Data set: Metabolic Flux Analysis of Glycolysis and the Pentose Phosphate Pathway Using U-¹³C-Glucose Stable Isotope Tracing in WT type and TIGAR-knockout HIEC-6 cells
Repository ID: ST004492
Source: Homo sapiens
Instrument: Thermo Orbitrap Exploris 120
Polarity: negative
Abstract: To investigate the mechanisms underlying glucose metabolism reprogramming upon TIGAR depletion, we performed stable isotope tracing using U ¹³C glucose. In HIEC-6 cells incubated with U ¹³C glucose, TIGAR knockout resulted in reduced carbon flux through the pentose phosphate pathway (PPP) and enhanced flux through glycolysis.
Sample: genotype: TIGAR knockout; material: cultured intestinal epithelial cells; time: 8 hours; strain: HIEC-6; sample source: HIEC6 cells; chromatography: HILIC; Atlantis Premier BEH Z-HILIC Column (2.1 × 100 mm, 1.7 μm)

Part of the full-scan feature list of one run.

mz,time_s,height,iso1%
304.9791,156,2.6e5,-
168.8362,156,5.2e5,-
236.9528,156,1.7e5,-
165.8373,157,5.2e5,-
191.9838,157,5.0e5,-
172.8302,157,4.6e5,-
159.9392,157,4.0e5,-
152.0023,157,2.5e5,-
211.9292,157,3.7e5,-
201.0255,158,4.7e5,-
163.8403,158,5.4e5,-
167.8344,158,1.7e5,-
148.0437,158,2.1e5,-
282.0844,159,4.1e5,12
230.0468,159,6.0e5,-
160.9355,159,1.1e6,-
100.9336,159,3.3e5,-
142.9249,159,2.6e5,-
152.0023,160,1.2e6,5
115.9207,160,5.4e5,-
149.0471,160,3.2e5,-
156.0780,161,4.9e5,-
117.9287,161,5.7e5,-
417.0079,161,4.3e5,-
128.0353,161,4.1e5,-
114.9341,161,2.9e5,-
135.8948,161,2.7e5,-
373.9577,161,2.7e5,-
151.0612,161,2.2e5,-
402.0067,161,2.1e5,-
416.0287,161,1.9e5,-
280.9086,161,8.1e5,-
388.9912,161,7.0e5,-
413.0356,161,6.4e5,-
206.0024,161,6.1e5,6
215.0231,161,6.1e5,-
585.0663,161,3.6e5,42
324.0058,161,3.6e5,13
393.9817,161,3.2e5,-
584.0686,161,2.8e5,-
355.0099,161,2.6e5,-
306.0330,161,2.4e5,-
236.1054,161,1.9e5,-
495.0387,161,1.9e5,-
667.0696,161,1.8e5,44
230.0468,161,1.2e6,10
233.0214,161,9.5e5,7
176.0839,161,8.5e5,7
283.9076,161,8.5e5,7
263.9846,161,7.1e5,8
281.9107,161,6.8e5,7
502.0656,161,6.2e5,-
303.9337,161,4.1e5,-
258.9486,161,3.7e5,-
335.0508,161,3.2e5,-
496.0363,161,2.6e5,-
394.9852,161,1.9e5,-
287.9033,161,1.8e5,-
401.0798,161,1.7e5,-
130.0874,162,1.6e6,-
100.9336,162,1.5e6,-
115.9207,162,1.1e6,-
240.9380,162,8.0e5,6
100.0404,162,5.7e5,-
353.0145,162,4.5e5,-
307.0231,162,3.6e5,11
415.0306,162,2.9e5,-
293.1754,162,2.1e5,29
101.9338,162,1.8e5,-
282.9930,162,3.8e5,-
264.9825,162,3.7e5,-
390.9864,162,3.3e5,-
415.0374,162,2.2e5,-
326.0012,162,1.8e5,-
176.8953,162,1.8e5,-
207.9995,162,2.3e5,-
146.9660,162,1.7e5,-
302.9561,162,1.7e5,-
130.0874,162,1.5e6,-
160.9355,162,1.1e6,-
325.0036,162,9.9e5,10
300.9591,163,5.0e5,-
159.9392,163,4.6e5,-
137.9867,163,1.8e5,-
115.9208,163,5.4e5,-
238.9128,163,3.2e5,-
159.9392,164,3.9e5,-
141.0169,165,1.3e6,-
170.8332,165,9.0e5,-
85.0043,165,3.0e5,-
174.8291,165,2.0e5,-
211.9292,165,2.5e5,-
89.0244,165,1.4e6,-
165.8373,165,4.9e5,-
163.8403,165,4.8e5,-
160.9355,166,5.5e5,-
189.0555,166,4.4e5,-
275.0210,166,1.9e5,-
174.9570,166,3.5e5,-
171.9469,166,1.9e5,-
146.0823,167,4.7e5,10
319.0286,167,2.5e5,-
149.9931,167,1.8e5,-
192.0657,167,1.6e6,-
78.9189,167,7.8e5,-
186.0456,167,6.9e5,-
319.1310,167,3.9e5,-
316.1209,167,2.3e5,-
333.1272,167,2.2e5,-
316.0342,167,1.8e5,-
204.0481,167,1.1e6,-
201.0381,167,2.8e5,-
205.9630,167,2.8e5,-
74.0239,167,2.7e5,-
212.7857,167,1.9e5,-
330.1171,167,1.9e5,-
273.9855,167,1.7e5,-
118.0308,167,3.5e5,-
201.0710,167,3.4e5,21
90.0188,167,2.6e5,-
115.0208,167,2.4e5,-
246.9781,167,2.3e5,-
71.0138,167,1.9e5,-
207.0582,168,9.2e5,-
186.0456,168,8.5e5,9
178.8441,168,5.7e5,-
203.0866,168,5.6e5,-
100.9336,168,4.3e5,-
237.9859,168,4.1e5,-
176.9726,168,2.7e5,-
130.0510,168,2.6e5,-
260.7305,168,2.3e5,-
184.9287,168,2.2e5,-
249.9882,168,2.2e5,-
87.0088,168,2.0e5,-
224.0224,168,1.9e5,-
115.9207,168,1.9e5,-
171.0275,168,1.8e5,-
78.9189,168,9.4e5,-
202.0788,168,8.0e5,-
238.9837,168,6.4e5,-
214.7831,168,4.7e5,-
216.7807,168,4.1e5,-
240.9959,168,3.5e5,-
258.7329,168,2.1e5,-
209.7874,168,2.1e5,-
207.7897,168,1.7e5,-
80.9168,168,9.7e5,-
180.8421,168,5.5e5,-
241.9938,168,4.9e5,-
149.9931,168,1.8e5,-
207.9753,169,3.6e5,-
130.0874,170,9.1e5,-
163.8403,170,4.6e5,-
174.0375,170,2.7e5,-
208.9731,170,5.5e5,-
205.9631,170,3.1e5,8
204.9652,170,2.5e5,-
168.8362,171,4.8e5,-
141.0169,171,1.1e6,-
170.8332,171,7.9e5,-
158.9393,172,9.6e5,-
160.9359,172,3.9e5,-
179.0561,172,1.7e5,-
130.0874,173,8.2e5,-
73.0295,173,2.6e5,-
103.0401,173,2.2e5,-
160.9359,173,3.8e5,-
179.0561,174,2.2e5,-
221.0529,174,2.5e5,-
185.0762,174,1.7e5,-
215.0328,175,3.7e5,7
168.8363,175,4.8e5,-
191.9838,175,5.2e5,-
208.9732,176,2.1e5,-
160.9359,176,4.4e5,-
191.9838,177,5.1e5,-
92.9280,177,1.8e5,-
160.9358,177,5.0e5,-
85.0043,177,2.6e5,-
211.9292,178,3.8e5,-
141.0169,178,1.7e6,-
116.9725,178,4.6e5,-
168.8363,178,4.7e5,-
187.8847,178,2.0e5,-
317.9768,178,1.8e5,16
116.0717,179,1.5e6,-
163.8403,179,4.2e5,-
198.0747,179,1.8e5,-
201.0255,179,5.3e5,-
142.9249,180,2.0e5,-
235.0394,180,1.7e5,-
160.9355,181,7.1e5,-
114.9341,181,2.8e5,-
298.1297,181,2.1e5,-
100.9336,181,5.4e5,-
174.0303,181,2.0e5,-
141.0169,181,1.2e6,-
85.0043,181,3.3e5,-
226.9765,181,2.8e5,-
265.1479,181,2.5e5,-
326.0450,181,1.6e6,9
117.0751,181,1.1e6,7
139.9846,181,7.9e5,-
268.9871,181,6.3e5,10
255.1326,181,5.8e5,-
251.0209,181,5.8e5,-
432.0921,181,2.8e5,-
308.0789,181,1.7e5,14
198.0748,182,9.1e5,-
289.0704,182,5.6e5,11
407.1471,182,3.8e5,13
248.9367,182,3.4e5,-
325.0471,182,3.1e5,-
210.9630,182,3.1e5,-
274.0609,182,3.0e5,-
234.0081,182,2.0e5,-
251.0707,182,1.8e5,-
258.0833,182,1.7e5,-
293.0316,182,1.3e6,12
208.9659,182,8.2e5,-
100.9336,182,5.8e5,-
233.0104,182,5.0e5,8
209.1547,182,4.5e5,-
349.0915,182,4.4e5,-
271.9616,182,2.0e5,-
251.9355,182,1.8e5,-
327.0431,182,1.8e5,16
351.0867,182,1.7e5,-
159.9392,182,3.4e5,-
270.9841,182,2.4e5,-
253.1445,182,2.2e5,16
232.0125,183,5.1e5,-
292.0337,183,3.4e5,-
89.0244,183,1.1e6,-
160.9355,183,7.2e5,-
114.9493,183,3.2e5,-
191.9842,183,4.3e5,-
165.8373,184,4.4e5,-
141.0170,184,1.3e6,-
160.9359,185,5.1e5,-
141.0169,185,1.4e6,-
158.9393,185,1.2e6,-
163.8403,185,4.6e5,-
187.8847,186,2.2e5,-
165.8373,187,4.7e5,-
187.8848,187,3.0e5,-
114.9341,187,2.6e5,-
92.9280,187,1.8e5,-
211.9292,187,4.1e5,-
141.0170,187,1.5e6,-
189.8818,187,1.9e5,-
158.9392,188,1.2e6,2
190.9860,188,2.4e5,-
168.9894,188,1.9e5,-
201.0255,188,5.6e5,-
216.8538,188,2.1e5,-
411.9355,188,1.7e5,-
116.9725,188,4.1e5,-
141.0169,189,1.7e6,5
191.9838,189,6.2e5,-
199.0724,189,2.7e5,-
218.9583,189,2.3e5,-
159.9392,189,3.2e5,-
141.0170,190,1.6e6,6
114.9493,190,2.2e5,-
92.0345,190,8.4e5,-
170.8332,190,6.1e5,-
199.0724,190,3.5e5,8
168.8363,190,4.0e5,-
160.9355,190,5.8e5,-
116.0628,191,3.1e5,-
92.0345,191,8.5e5,-
322.0137,192,5.6e5,11
346.0580,192,4.9e5,14
266.9714,192,4.7e5,7
159.9392,192,3.4e5,-
206.9503,192,3.4e5,7
85.0043,192,3.2e5,-
246.9211,192,2.3e5,-
115.0594,192,2.2e5,-
291.0159,192,6.5e5,10
249.0053,192,2.3e5,15
196.0591,192,2.3e5,-
290.0180,192,2.2e5,16
119.0350,192,1.8e5,-
217.0030,193,1.3e6,8
201.0255,193,6.4e5,-
238.9688,193,2.1e5,-
141.0169,193,1.7e6,-
158.9393,194,1.3e6,-
163.8403,194,3.7e5,-
317.9768,194,2.0e5,-
236.9713,194,1.3e6,-
191.9838,194,6.5e5,-
160.9360,194,4.5e5,-
172.8302,194,3.2e5,14
168.8362,194,4.5e5,-
304.9791,194,2.2e5,-
236.9529,194,1.8e5,-
195.9058,195,5.1e5,-
307.1122,195,4.2e5,-
206.0492,195,3.2e5,-
114.9493,195,2.6e5,-
189.0405,195,2.3e5,-
192.9114,195,2.0e5,-
378.0105,196,2.6e5,-
92.0345,196,7.1e5,-
116.0717,196,5.7e5,-
315.9305,196,2.9e5,-
312.9316,196,2.6e5,-
238.9128,196,2.6e5,-
332.9820,196,2.1e5,-
130.0874,196,6.0e5,-
218.0225,196,3.3e5,-
313.9336,196,2.7e5,-
229.1346,196,2.5e5,-
119.0502,196,1.0e6,11
100.9336,196,7.5e5,-
478.0792,196,7.1e5,-
297.0053,196,3.2e5,-
239.0596,196,2.4e5,-
589.0935,196,2.2e5,34
655.0516,196,1.8e5,-
441.0810,196,1.8e5,-
238.0252,197,1.2e6,12
405.1044,197,9.9e5,20
249.9813,197,8.2e5,10
117.9287,197,8.0e5,-
296.0075,197,6.8e5,14
93.0346,197,6.6e5,8
598.1342,197,4.9e5,-
114.9341,197,3.3e5,-
586.1783,197,2.7e5,34
115.9207,197,2.6e5,-
801.1901,197,2.6e5,-
72.0091,197,2.2e5,-
236.0020,197,2.2e5,-
358.0238,197,1.7e5,-
417.0602,197,1.2e6,13
621.1138,197,7.2e5,32
356.0285,197,4.4e5,-
802.1889,197,3.2e5,62
418.0570,197,3.1e5,-
218.9916,197,2.9e5,-
476.0164,197,2.5e5,-
657.0907,197,2.4e5,49
136.0768,197,2.4e5,-
637.0881,197,2.1e5,30
176.8953,197,2.1e5,-
202.0485,197,1.0e6,12
202.0788,197,8.5e5,17
421.0783,197,6.8e5,20
203.0866,197,6.2e5,-
453.0369,197,3.9e5,-
201.0710,197,3.7e5,22
620.1160,197,3.7e5,-
643.0960,197,2.5e5,39
315.0160,197,2.2e5,-
118.9269,197,2.1e5,-
608.1604,197,1.7e5,36
262.0697,197,9.4e5,14
357.0263,197,8.2e5,13
102.0197,197,3.7e5,-
379.0082,197,3.6e5,-
368.1657,197,3.5e5,-
500.0609,197,3.1e5,21
92.0345,198,8.0e5,-
146.0459,198,4.9e5,9
313.0136,198,5.1e5,14
291.0656,198,3.9e5,-
213.0883,198,3.6e5,-
284.0517,198,3.1e5,-
382.1805,199,8.0e5,-
225.0656,199,7.7e5,-
217.0484,199,6.0e5,7
376.1603,199,4.3e5,14
186.0885,199,3.6e5,-
382.1734,199,2.7e5,-
371.1366,199,2.2e5,-
287.0172,199,4.0e5,12
105.0378,199,2.0e5,-
217.0031,200,1.1e6,-
170.8332,200,3.7e5,-
163.8403,200,1.7e5,-
168.8362,200,3.1e5,-
271.0928,200,1.7e5,-
191.9838,200,6.0e5,-
170.8332,201,4.3e5,-
165.8374,201,1.8e5,-
141.0169,201,1.6e6,-
221.0529,201,8.4e5,-
317.9768,201,1.7e5,16
118.0412,202,3.6e5,-
195.0436,202,1.9e5,-
71.0138,202,1.7e5,-
185.0762,202,3.6e5,-
89.0429,202,2.7e5,-
159.9392,202,2.3e5,-
105.0378,202,2.3e5,-
